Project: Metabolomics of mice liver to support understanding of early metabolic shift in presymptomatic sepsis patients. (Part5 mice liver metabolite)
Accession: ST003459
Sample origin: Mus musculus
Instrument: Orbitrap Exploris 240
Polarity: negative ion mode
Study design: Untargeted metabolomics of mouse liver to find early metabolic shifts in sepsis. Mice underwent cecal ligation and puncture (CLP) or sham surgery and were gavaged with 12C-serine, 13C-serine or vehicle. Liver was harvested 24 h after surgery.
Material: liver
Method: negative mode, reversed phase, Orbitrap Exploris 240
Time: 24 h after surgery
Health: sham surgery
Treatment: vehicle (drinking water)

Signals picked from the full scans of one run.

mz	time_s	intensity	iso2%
349.829	5	6.8e4	-
91.004	7	5.1e4	-
257.819	7	4.1e4	-
255.822	7	3.6e4	-
265.851	7	3.6e4	-
328.894	7	3.4e4	-
129.867	7	1.1e5	-
221.842	7	1.0e5	-
165.844	7	6.7e4	-
159.897	7	6.4e4	-
242.888	7	5.0e4	-
201.889	8	1.9e5	-
163.847	8	1.8e5	-
161.850	8	1.7e5	-
203.886	8	1.4e5	-
209.834	8	1.3e5	-
189.870	8	1.1e5	-
197.808	8	8.5e4	-
213.873	8	7.1e4	-
195.811	8	6.8e4	-
199.805	8	5.3e4	-
210.879	8	3.4e4	-
346.827	8	3.3e4	-
157.863	8	3.3e4	-
234.924	9	8.0e4	-
123.878	9	6.9e4	-
145.881	9	3.9e4	-
213.915	9	1.9e5	-
219.863	9	1.3e5	-
169.925	10	1.2e5	-
148.879	10	8.9e4	-
123.902	11	1.6e5	-
122.894	12	5.4e4	-
146.931	12	5.8e4	-
229.937	12	3.9e4	-
208.934	12	3.3e4	-
465.787	13	2.1e5	11
143.935	13	1.7e5	-
274.859	13	9.9e4	-
232.931	13	7.9e4	-
654.720	13	7.8e4	-
498.785	13	7.6e4	-
188.942	13	7.3e4	-
334.880	13	5.2e4	-
646.687	13	3.3e4	-
144.943	14	1.9e5	-
100.905	14	1.8e5	-
154.947	14	1.5e5	-
334.864	14	1.3e5	-
611.718	14	1.3e5	-
554.719	14	1.3e5	48
349.868	14	1.0e5	-
188.933	14	9.9e4	-
335.862	14	8.9e4	-
416.797	14	8.4e4	-
262.858	14	7.9e4	-
138.907	14	7.7e4	-
200.933	14	7.4e4	-
280.869	14	7.2e4	-
189.932	14	6.4e4	-
252.830	14	6.0e4	-
197.890	14	6.0e4	-
525.808	14	5.8e4	-
263.866	14	5.7e4	-
153.900	14	5.6e4	-
147.939	14	5.3e4	-
308.827	14	5.1e4	-
104.929	14	4.7e4	-
599.718	14	4.5e4	-
340.854	14	4.3e4	-
292.869	14	4.2e4	-
339.838	14	4.0e4	-
447.814	14	3.9e4	-
157.931	14	3.8e4	-
108.936	14	3.7e4	-
509.797	14	3.7e4	-
340.836	14	3.7e4	-
566.721	14	3.6e4	-
185.947	14	3.6e4	-
494.790	14	1.8e5	39
182.897	14	1.3e5	-
482.790	14	1.2e5	54
145.941	14	1.1e5	-
362.875	14	1.0e5	-
298.835	14	9.9e4	-
121.913	14	8.9e4	-
330.887	14	8.8e4	-
178.880	14	7.6e4	-
100.953	14	6.7e4	-
148.919	14	6.7e4	-
207.919	14	6.3e4	-
163.929	14	6.3e4	-
212.882	14	6.0e4	-
316.870	14	5.9e4	51
92.920	14	5.4e4	-
203.906	14	5.4e4	-
321.872	14	5.2e4	-
161.885	14	4.8e4	-
297.827	14	4.4e4	-
322.879	14	4.4e4	-
420.790	14	4.2e4	-
476.818	14	4.1e4	-
264.874	14	4.0e4	-
418.796	14	3.6e4	-
449.792	14	3.6e4	-
453.786	15	1.0e5	-
128.878	15	9.2e4	-
150.983	15	8.6e4	-
159.887	15	7.5e4	-
184.957	15	7.1e4	-
408.788	15	6.0e4	-
209.927	15	4.1e4	-
318.798	15	3.5e4	-
609.722	15	3.5e4	-
123.911	15	3.4e4	-
305.860	15	3.3e4	-
234.761	16	1.3e5	-
172.868	16	1.1e5	-
100.904	16	6.1e4	-
342.871	16	4.7e4	-
255.770	16	4.5e4	-
316.801	16	4.4e4	-
349.836	16	4.1e4	-
162.934	16	3.3e4	-
178.904	16	3.3e4	-
270.866	17	4.6e4	-
562.727	17	4.4e4	-
138.860	18	7.9e4	-
210.884	18	7.3e4	-
172.938	18	4.1e4	-
215.927	18	3.7e4	-
196.941	19	9.8e4	-
232.764	19	1.7e5	-
159.869	19	1.3e5	-
230.766	19	1.0e5	-
236.759	19	5.0e4	-
180.879	20	4.1e4	-
193.877	20	3.8e4	-
459.799	20	3.4e4	-
461.795	21	1.3e5	-
334.838	21	1.1e5	-
199.936	21	6.3e4	-
168.946	21	3.4e4	-
142.947	22	4.7e4	-
197.940	24	9.4e4	-
169.945	24	3.4e4	-
463.794	32	1.0e5	-
309.856	34	5.4e4	-
129.936	36	2.0e5	-
219.863	36	2.0e5	-
123.878	36	9.3e4	-
315.864	36	9.3e4	-
173.926	36	8.6e4	-
85.947	36	7.5e4	-
195.907	36	4.3e4	-
119.907	36	4.1e4	-
159.860	36	3.5e4	-
169.907	37	7.4e4	-
252.916	37	7.2e4	-
87.925	37	4.9e4	-
199.899	38	2.2e5	-
455.759	41	3.5e4	-
191.867	42	3.3e4	-
352.853	43	8.1e4	-
240.872	43	5.0e4	-
500.784	47	4.4e4	-
209.834	48	1.5e5	-
116.928	51	2.0e5	-
155.910	51	6.2e4	-
455.786	51	3.6e4	-
102.934	52	7.5e4	-
145.941	52	5.4e4	-
153.913	52	1.7e5	-
189.871	52	1.4e5	-
129.867	52	1.4e5	-
133.907	52	1.4e5	-
223.902	52	1.3e5	-
238.875	52	1.2e5	-
248.904	52	1.1e5	-
91.912	52	9.9e4	-
143.884	52	9.7e4	-
148.879	52	9.3e4	-
293.885	52	7.5e4	-
265.890	52	6.9e4	-
275.919	52	6.8e4	-
145.881	52	6.7e4	-
242.887	52	6.2e4	-
210.879	52	5.9e4	-
103.920	52	5.8e4	-
141.912	52	5.6e4	-
187.874	53	2.0e5	-
123.902	53	1.7e5	-
163.847	53	1.7e5	-
213.873	53	1.2e5	-
171.879	53	4.4e4	-
283.856	53	4.2e4	-
199.805	53	3.8e4	-
151.897	54	4.1e4	-
162.839	55	2.1e5	-
160.842	55	2.1e5	-
170.871	55	1.4e5	-
126.881	55	1.3e5	-
231.871	55	8.2e4	-
164.836	55	6.2e4	-
210.884	55	6.1e4	-
183.848	55	5.5e4	-
197.890	55	5.1e4	-
189.858	55	4.6e4	-
153.900	55	4.1e4	-
238.859	55	3.4e4	-
336.836	55	5.4e4	-
257.819	55	4.8e4	-
248.887	55	4.1e4	-
219.845	56	1.7e5	-
255.822	56	4.8e4	-
159.894	56	3.3e4	-
232.764	57	6.1e4	-
161.850	57	1.6e5	-
197.808	57	7.2e4	-
187.861	57	6.5e4	-
165.844	57	4.9e4	-
275.880	57	4.7e4	-
265.851	57	4.2e4	-
230.843	57	3.9e4	-
185.845	57	3.3e4	-
195.811	58	5.0e4	-
221.842	59	1.1e5	-
246.965	59	5.7e4	-
228.846	59	5.0e4	-
116.928	59	1.7e5	-
157.863	59	4.6e4	-
179.936	60	2.1e5	-
178.949	60	7.0e4	-
205.936	60	6.4e4	-
116.986	60	5.7e4	-
365.884	60	4.4e4	-
115.989	60	4.2e4	-
402.917	61	2.0e5	34
233.931	61	1.7e5	-
294.880	61	1.6e5	51
302.874	61	1.6e5	-
131.984	61	1.5e5	-
134.875	61	1.3e5	-
320.886	61	1.2e5	-
275.906	61	1.2e5	-
418.892	61	1.1e5	46
386.939	61	1.1e5	-
289.949	61	1.1e5	-
306.869	61	1.0e5	-
434.867	61	1.0e5	-
178.865	61	8.0e4	-
340.946	61	6.3e4	-
532.873	61	5.3e4	-
144.904	61	5.3e4	-
260.919	61	5.0e4	-
388.937	61	5.0e4	-
154.933	61	5.0e4	-
548.849	61	4.9e4	-
102.989	61	4.8e4	-
312.916	61	4.8e4	-
262.930	61	4.7e4	-
305.871	61	4.7e4	-
317.886	61	4.6e4	-
278.875	61	4.4e4	-
140.868	61	4.1e4	-
188.894	61	4.1e4	-
110.943	61	3.9e4	-
389.886	61	3.8e4	-
244.964	61	3.7e4	-
136.872	62	1.9e5	27
172.830	62	1.5e5	47
180.862	62	8.2e4	-
220.909	62	8.2e4	-
303.913	62	7.9e4	-
182.860	62	4.7e4	-
161.926	62	4.5e4	-
168.836	62	1.7e5	-
103.920	62	5.4e4	-
85.947	62	5.1e4	-
117.936	62	4.9e4	-
193.839	62	3.6e4	-
131.083	64	1.1e5	-
291.029	64	1.1e5	-
84.991	64	8.5e4	-
226.966	64	4.1e4	-
258.916	64	1.0e5	-
192.929	64	5.9e4	-
176.936	65	1.3e5	-
194.947	65	1.1e5	-
333.059	65	5.8e4	-
130.964	65	5.2e4	-
242.943	65	3.3e4	-
258.039	66	5.7e4	-
289.033	66	1.2e5	-
165.844	67	1.8e5	-
216.135	67	1.6e5	-
201.071	67	1.2e5	-
136.910	67	1.1e5	-
79.957	68	1.7e5	-
225.062	68	1.4e5	-
217.866	68	1.2e5	-
199.936	68	6.6e4	-
219.082	68	5.4e4	-
269.938	68	1.7e5	-
215.869	68	1.6e5	-
209.030	68	1.5e5	-
210.910	68	1.1e5	-
191.067	69	1.7e5	-
310.941	69	1.4e5	-
88.040	69	1.3e5	-
144.952	69	1.1e5	-
138.860	69	1.0e5	-
108.012	69	9.7e4	-
200.881	69	7.7e4	-
176.942	69	6.3e4	-
142.937	69	6.1e4	-
159.947	69	5.8e4	-
155.937	69	5.5e4	-
272.958	69	5.4e4	-
414.934	69	4.4e4	-
173.009	69	3.9e4	-
221.903	70	2.2e5	-
177.913	70	2.0e5	-
218.078	70	1.9e5	-
168.836	70	1.4e5	-
205.035	70	1.3e5	-
274.974	70	1.3e5	-
172.830	70	1.2e5	-
158.931	70	1.1e5	-
85.947	70	1.1e5	-
183.848	70	8.7e4	-
362.875	70	7.9e4	-
133.014	70	7.6e4	-
203.937	70	7.4e4	-
128.878	70	5.1e4	-
148.919	70	3.6e4	-
143.935	70	3.6e4	-
299.919	70	1.1e5	-
170.871	70	3.5e4	-
285.990	71	1.4e5	-
225.099	71	1.1e5	-
558.065	71	9.2e4	-
159.030	71	8.5e4	-
258.979	72	1.5e5	-
262.973	72	6.1e4	-
163.025	72	1.1e5	-
217.976	72	6.1e4	-
203.082	73	2.0e5	-
211.001	73	1.6e5	-
326.110	73	1.6e5	-
73.029	73	1.3e5	-
203.087	73	1.2e5	-
346.010	73	1.1e5	-
203.074	73	9.2e4	-
286.989	73	9.1e4	-
158.939	73	8.3e4	-
259.105	74	2.1e5	-
300.040	74	2.0e5	-
205.052	74	1.7e5	-
370.026	74	1.6e5	-
369.122	74	1.6e5	-
347.018	74	1.6e5	-
246.073	74	1.3e5	-
314.984	74	1.2e5	-
274.141	74	1.2e5	-
278.981	74	9.7e4	-
304.071	74	9.0e4	-
83.014	74	8.1e4	-
282.994	74	7.4e4	-
171.947	74	7.1e4	-
211.083	74	6.0e4	-
343.016	74	5.8e4	-
115.040	74	5.3e4	-
114.949	74	4.4e4	-
295.025	74	2.0e5	-
273.979	74	1.9e5	-
217.048	74	1.8e5	-
306.969	74	1.3e5	-
228.799	74	1.3e5	-
95.014	74	1.2e5	-
99.009	74	9.2e4	-
487.000	74	9.2e4	-
167.952	74	8.6e4	-
261.979	74	7.0e4	-
117.929	74	6.4e4	-
247.810	74	5.6e4	-
427.127	74	5.0e4	-
139.985	75	1.8e5	-
242.052	75	1.5e5	-
249.020	75	1.4e5	-
267.030	75	1.3e5	-
275.054	75	1.2e5	-
341.895	75	9.1e4	-
341.835	75	7.8e4	-
260.136	75	6.9e4	-
424.912	75	5.7e4	-
311.844	75	4.2e4	-
120.013	76	9.2e4	-
187.038	76	7.0e4	-
338.114	76	5.7e4	-
